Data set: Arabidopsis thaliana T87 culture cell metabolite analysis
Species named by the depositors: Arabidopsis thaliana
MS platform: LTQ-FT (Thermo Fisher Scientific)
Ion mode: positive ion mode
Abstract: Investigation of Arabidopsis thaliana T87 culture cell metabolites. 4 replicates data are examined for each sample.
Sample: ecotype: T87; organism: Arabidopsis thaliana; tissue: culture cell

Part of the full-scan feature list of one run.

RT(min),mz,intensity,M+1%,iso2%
26.21,1126.478,3.2e4,-,-
26.22,845.013,3.9e4,-,-
26.22,1182.443,3.8e4,-,-
26.22,965.910,3.7e4,-,-
26.22,965.873,3.5e4,127,-
26.22,1001.568,3.4e4,-,-
26.22,252.216,3.0e4,-,-
26.22,1182.317,3.0e4,-,-
26.22,872.269,3.0e4,-,-
26.24,967.337,3.2e4,-,-
26.24,1045.772,3.0e4,-,-
26.24,732.494,2.2e4,-,-
26.26,1040.093,3.3e4,-,-
26.26,1287.159,3.0e4,-,-
26.26,813.715,2.8e4,-,-
26.26,980.720,2.2e4,-,-
26.27,813.548,3.9e4,-,-
26.27,795.425,3.7e4,-,-
26.27,665.860,2.0e4,-,-
26.29,1045.919,2.3e4,-,-
26.30,770.731,3.3e4,-,-
26.30,779.296,2.1e4,-,-
26.32,930.839,2.5e4,-,-
26.33,976.121,3.4e4,-,-
26.33,819.803,3.4e4,-,-
26.33,252.217,3.0e4,-,-
26.33,249.206,2.8e4,-,-
26.33,975.987,2.5e4,-,-
26.33,295.267,2.0e4,-,-
26.35,915.049,1.9e4,-,-
26.35,783.248,1.6e4,-,-
26.38,872.338,3.2e4,-,-
26.39,770.836,2.3e4,-,-
26.41,249.205,2.8e4,-,-
26.41,1175.540,2.4e4,-,-
26.41,861.345,1.9e4,-,-
26.41,1287.352,1.9e4,-,-
26.44,877.326,1.2e4,-,-
26.45,865.521,3.9e4,-,-
26.47,769.833,2.1e4,-,-
